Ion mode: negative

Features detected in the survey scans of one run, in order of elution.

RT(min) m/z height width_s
10.54 342.841 2.5e1 18
10.54 184.887 1.7e1 17
10.54 390.797 1.1e1 5
10.54 365.700 9.4e0 6
10.54 431.790 8.1e0 9
10.56 401.792 2.5e1 10
10.56 240.862 2.2e1 8
10.56 137.004 1.8e1 40
10.56 175.866 1.1e1 8
10.56 558.620 1.0e1 9
10.58 144.893 3.3e1 9
10.58 259.813 1.9e1 19
10.58 180.854 1.4e1 10
10.58 586.572 6.1e0 9
10.58 855.471 5.1e0 8
10.59 305.777 3.0e1 32
10.59 142.894 1.9e1 9
10.59 528.689 1.3e1 9
10.59 364.708 1.2e1 8
10.61 102.932 2.8e1 57
10.63 429.791 3.1e1 65
10.63 308.779 1.8e1 8
10.63 416.756 1.4e1 8
10.65 270.861 3.3e1 7
10.65 176.855 2.8e1 5
10.65 494.715 2.6e1 10
10.65 202.888 2.6e1 7
10.65 633.566 1.2e1 8
10.65 905.488 5.1e0 8
10.66 260.810 2.5e1 10
10.66 320.741 1.9e1 13
10.66 187.882 1.3e1 15
10.66 104.926 1.2e1 29
10.66 607.646 8.1e0 8
10.68 258.813 2.0e1 7
10.68 531.708 1.8e1 20
10.68 198.892 1.0e1 13
10.68 485.273 9.1e0 11
10.70 490.754 1.8e1 8
10.70 192.880 1.3e1 10
10.71 242.850 2.2e1 9
10.73 114.933 1.2e1 7
10.73 679.618 7.1e0 5
10.75 261.817 1.9e1 11
10.75 533.698 1.5e1 27
10.76 240.860 2.6e1 4
10.78 532.709 9.1e0 6
10.82 202.885 2.7e1 10
10.82 220.824 1.9e1 11
10.82 243.852 1.2e1 7
10.82 850.494 5.1e0 6
10.83 259.819 2.3e1 9
10.85 308.770 1.9e1 9
10.85 250.937 1.6e1 7
10.87 457.779 2.2e1 11
10.87 364.711 1.6e1 11
10.87 564.686 1.1e1 5
10.87 475.787 1.0e1 6
10.87 592.624 9.0e0 6
10.87 497.722 8.3e0 10
10.87 189.843 8.1e0 11
10.88 243.811 1.5e1 8
10.88 538.702 1.1e1 8
10.90 418.780 2.2e1 14
10.90 305.781 2.1e1 7
10.90 145.896 1.7e1 14
10.92 187.881 1.6e1 6
10.92 542.713 1.2e1 10
10.92 199.843 9.1e0 8
10.93 148.897 2.4e1 16
10.93 271.865 1.3e1 7
10.93 360.723 1.2e1 6
10.93 250.933 9.1e0 12
10.95 118.925 2.2e1 6
10.95 206.866 1.6e1 27
10.95 296.791 1.4e1 10
10.95 321.762 7.1e0 8
10.97 590.647 1.0e1 11
10.99 163.882 1.0e1 10
11.00 140.895 2.3e1 82
11.00 176.852 2.3e1 15
11.00 136.890 1.1e1 7
11.00 238.816 7.1e0 8
11.04 270.857 3.3e1 26
11.04 146.929 1.8e1 5
11.04 494.725 1.7e1 20
11.04 174.894 1.4e1 34
11.05 240.862 2.5e1 12
11.05 320.745 2.2e1 18
11.05 178.842 1.7e1 11
11.05 166.887 1.2e1 23
11.05 204.881 9.1e0 7
11.07 142.891 2.6e1 11
11.07 137.007 2.6e1 16
11.07 531.719 2.0e1 8
11.07 201.887 1.4e1 19
11.09 259.815 2.1e1 11
11.09 322.745 2.0e1 9
11.10 144.895 2.8e1 11
11.10 190.881 2.5e1 16
11.10 176.857 2.0e1 9
11.10 256.821 1.9e1 8
11.10 192.886 1.2e1 8
11.10 485.264 9.3e0 11
11.10 112.983 9.1e0 15
11.10 497.728 6.1e0 9
11.14 117.923 2.8e1 24
11.14 298.799 1.1e1 7
11.14 561.666 8.1e0 8
11.16 308.777 2.2e1 10
11.16 238.857 1.6e1 15
11.17 342.847 2.3e1 19
11.17 136.889 1.4e1 11
11.17 104.927 1.3e1 22
11.17 243.806 1.0e1 16
11.17 250.940 7.1e0 8
11.19 340.850 3.0e1 14
11.19 302.778 2.8e1 12
11.19 566.683 1.7e1 6
11.21 240.857 2.3e1 8
11.21 305.777 2.2e1 19
11.21 126.902 1.1e1 14
11.22 304.772 2.2e1 12
11.22 306.777 2.0e1 6
11.22 148.897 1.8e1 24
11.22 201.885 1.5e1 7
11.22 118.924 1.4e1 12
11.24 219.819 1.5e1 11
11.24 494.690 8.6e0 5
11.26 238.861 1.1e1 10
11.27 444.694 1.5e1 7
11.27 299.780 1.2e1 14
11.27 556.642 9.1e0 7
11.29 429.788 2.9e1 8
11.29 677.607 1.1e1 5
11.29 158.935 9.1e0 12
11.31 478.712 1.1e1 4
11.31 198.892 6.7e0 7
11.33 220.828 1.4e1 9
11.33 390.783 1.3e1 15
11.33 102.965 1.2e1 10
11.33 202.923 6.8e0 10
11.34 340.854 2.8e1 14
11.34 342.849 2.1e1 10
11.36 175.861 7.1e0 9
11.36 138.882 6.1e0 9
11.38 247.814 1.0e1 8
11.41 206.866 1.7e1 15
11.41 316.745 1.7e1 11
11.41 259.817 1.7e1 10
11.41 261.819 1.6e1 24
11.41 320.747 1.4e1 5
11.41 208.863 6.6e0 8
11.41 385.801 5.3e0 10
11.43 146.923 2.3e1 8
11.43 142.892 2.2e1 9
11.43 190.885 2.1e1 12
11.43 533.716 1.1e1 8
11.44 146.891 2.8e1 15
11.44 316.857 1.3e1 4
11.44 360.709 7.1e0 6
11.46 117.926 2.8e1 14
11.46 429.785 2.7e1 9
11.46 220.821 1.5e1 6
11.46 118.924 1.5e1 12
11.48 305.774 1.9e1 10
11.48 145.893 1.8e1 30
11.48 533.697 1.3e1 9
11.50 176.854 2.6e1 31
11.50 258.817 2.1e1 16
11.50 242.814 1.2e1 10
11.50 222.815 9.2e0 8
11.51 496.720 1.4e1 10
11.51 166.886 1.2e1 13
11.53 302.774 2.5e1 4
11.53 260.806 2.2e1 10
11.53 192.925 1.2e1 6
11.53 236.870 1.0e1 9
11.53 129.931 8.7e0 11
11.55 429.790 3.2e1 24
11.55 401.794 1.7e1 8
11.55 112.981 1.2e1 17
11.55 126.901 1.1e1 28
11.56 102.933 3.4e1 41
11.56 337.192 1.2e1 13
11.56 219.819 7.8e0 7
11.58 300.858 1.2e1 9
11.60 416.752 1.6e1 6
11.60 187.883 1.4e1 14
11.60 498.709 1.2e1 11
11.61 342.845 2.4e1 9
11.61 166.889 9.1e0 6
11.63 270.857 2.7e1 8
11.63 190.881 2.0e1 5
11.63 201.887 1.8e1 12
11.63 176.849 1.8e1 15
11.63 431.783 1.7e1 9
11.63 290.787 1.2e1 5
11.65 240.855 2.2e1 8
11.65 259.814 1.7e1 5
11.65 148.894 1.3e1 9
11.65 562.689 1.2e1 8
11.67 201.884 2.0e1 11
11.67 494.736 1.6e1 10
11.67 118.920 1.4e1 7
11.67 104.927 1.3e1 35
11.67 603.646 1.1e1 10
11.67 666.559 5.1e0 6
11.68 175.859 9.7e0 6
11.68 419.780 9.1e0 14
11.70 214.826 1.3e1 7
11.70 667.586 1.0e1 4
11.70 114.933 8.7e0 9
11.70 382.772 6.2e0 9
11.72 342.840 2.6e1 7
11.72 256.827 2.2e1 12
11.73 246.853 2.7e1 7
11.73 143.896 2.3e1 18
11.73 238.864 1.3e1 10
11.73 410.729 1.2e1 8
11.75 401.803 1.7e1 8
11.75 430.782 1.5e1 8
11.77 270.860 2.5e1 9
11.77 101.964 2.1e1 33
11.77 298.795 1.5e1 9
11.77 217.833 1.3e1 10
11.78 204.883 1.1e1 5
11.78 136.886 1.0e1 6
11.78 538.717 9.1e0 9
11.80 490.776 1.6e1 14
11.82 496.710 1.5e1 11
11.82 566.707 1.1e1 12
11.82 364.718 1.0e1 13
11.84 531.706 2.0e1 9
11.84 174.894 1.3e1 17
11.84 192.882 1.2e1 13
11.84 247.813 1.0e1 11
11.85 344.839 2.8e1 11
11.85 137.005 2.4e1 31
11.85 238.859 1.7e1 9
11.85 218.824 1.1e1 9
11.85 160.931 9.7e0 21
11.87 220.819 1.7e1 7
11.87 102.963 1.1e1 9
11.90 198.891 1.6e1 6
11.90 297.140 8.1e0 12
11.92 140.893 2.4e1 8
11.92 146.921 2.3e1 8
11.92 184.883 1.2e1 13
11.94 320.751 2.0e1 12
11.94 134.890 1.3e1 5
11.94 302.779 1.3e1 9
11.94 112.981 1.1e1 7
11.94 187.883 1.1e1 10
11.94 638.692 1.0e1 7
11.94 533.697 8.0e0 7
11.95 222.825 1.2e1 8
11.95 144.921 1.1e1 14
11.97 102.932 3.2e1 24
11.97 177.865 1.0e1 10
11.97 594.659 8.1e0 8
11.99 112.981 1.1e1 7
11.99 496.713 1.0e1 5
12.01 113.923 1.2e1 15
12.02 242.861 2.0e1 14
12.02 529.695 2.0e1 10
12.04 344.849 3.1e1 8
12.04 270.860 2.8e1 10
12.04 488.772 1.7e1 16
12.04 148.898 1.6e1 23
12.04 218.824 1.5e1 10
12.04 204.880 1.2e1 13
12.06 340.852 3.4e1 20
12.06 342.850 2.3e1 27
12.06 114.932 9.6e0 11
12.06 188.886 8.1e0 14
12.06 703.510 7.1e0 8
12.06 172.863 5.1e0 16
12.07 490.767 1.7e1 12
12.07 324.748 1.2e1 9
12.07 310.775 1.1e1 5
12.07 361.729 7.1e0 12
12.09 134.891 1.2e1 5
12.09 243.813 1.2e1 8
12.09 189.848 1.0e1 9
12.11 485.269 2.4e1 21
12.11 401.796 1.6e1 6
12.11 555.632 6.1e0 8
12.13 429.792 2.8e1 14
12.13 260.810 1.9e1 9
12.13 137.004 1.7e1 18
12.13 102.960 1.3e1 6
12.14 202.886 3.4e1 60
12.14 344.840 2.3e1 6
12.14 123.967 9.0e0 10
12.14 175.860 7.3e0 8
12.16 262.811 2.6e1 27
12.16 483.708 1.1e1 10
12.16 295.798 1.0e1 6
12.18 126.902 1.4e1 17
12.18 494.701 1.3e1 7
12.18 261.810 1.3e1 9
12.18 206.871 1.2e1 12
12.18 232.810 7.1e0 8
12.18 542.724 7.1e0 14
12.18 268.777 6.1e0 8
12.19 118.898 1.1e1 7
12.21 457.777 1.4e1 13
12.21 259.816 1.2e1 5
12.21 652.624 7.5e0 8
12.23 246.850 2.2e1 12
12.23 142.889 1.8e1 7
12.23 418.789 1.6e1 12
12.23 220.829 1.2e1 5
12.23 632.610 9.1e0 10
12.24 199.845 1.4e1 17
12.24 186.931 9.1e0 9
12.24 176.894 9.1e0 9
12.24 392.785 5.3e0 7
12.26 118.923 2.0e1 22
12.26 238.857 1.6e1 8
12.26 317.755 1.2e1 8
12.28 390.783 1.3e1 5
12.28 300.855 1.0e1 7
12.28 242.813 8.5e0 10
12.30 560.680 9.1e0 11
12.30 127.923 7.1e0 8
12.31 134.888 1.7e1 18
12.31 566.707 1.3e1 12
12.31 184.889 9.1e0 6
12.31 356.746 9.1e0 6
12.33 178.848 2.1e1 8
12.33 268.860 6.1e0 10
12.35 247.813 8.0e0 8
12.36 187.883 1.3e1 16
12.36 186.927 5.1e0 8
12.38 340.844 2.7e1 8
12.38 174.889 2.0e1 8
12.38 243.852 1.2e1 9
12.38 562.699 1.2e1 9
12.38 189.846 9.5e0 10
12.38 420.774 9.4e0 11
12.38 123.967 7.1e0 10
12.40 102.963 1.3e1 7
12.40 101.929 1.3e1 18
12.41 144.889 2.6e1 11
12.41 102.934 2.5e1 8
12.41 137.006 1.8e1 14
12.43 322.749 1.4e1 9
12.43 112.981 1.1e1 17
12.43 237.866 8.1e0 11
12.43 596.623 7.1e0 9
12.43 113.922 6.8e0 12
12.45 117.924 3.4e1 89
12.45 320.746 1.8e1 28
12.45 319.754 1.6e1 7
12.45 136.887 1.2e1 7
12.45 427.789 8.1e0 17
12.47 344.839 2.5e1 12
12.47 429.791 1.7e1 9
12.47 309.160 1.2e1 12
12.47 144.921 1.0e1 13
12.47 442.690 7.1e0 8
12.48 204.883 1.4e1 9
12.48 305.774 1.1e1 9
12.48 208.866 7.1e0 12
12.50 531.712 1.5e1 7
12.52 137.008 1.4e1 7
12.52 360.735 1.3e1 7
12.52 244.849 1.2e1 8
12.52 496.699 9.3e0 5
12.52 649.637 8.1e0 10
12.53 176.888 1.6e1 10
12.53 304.776 1.4e1 6
12.53 250.861 9.1e0 14
12.53 592.637 8.1e0 12
12.55 146.894 3.0e1 27
12.55 206.870 1.6e1 24
12.55 401.795 1.2e1 7
12.55 188.879 1.2e1 13
12.57 270.856 2.7e1 23
12.57 190.884 2.1e1 7
12.57 300.795 1.6e1 5
12.57 118.924 1.6e1 23
12.58 306.767 1.8e1 11
12.58 532.706 1.1e1 12
12.58 430.793 9.1e0 9
12.58 163.885 8.1e0 12
12.60 457.775 1.5e1 10
12.60 216.817 9.1e0 10
12.62 262.811 1.8e1 10
12.62 148.900 1.8e1 28
12.64 234.863 9.1e0 18
12.65 160.931 8.1e0 10
12.67 144.892 2.5e1 14
12.67 114.930 1.7e1 23
12.67 112.980 1.2e1 7
12.67 180.939 9.9e0 11
12.67 252.853 9.3e0 7
12.67 455.720 6.1e0 11
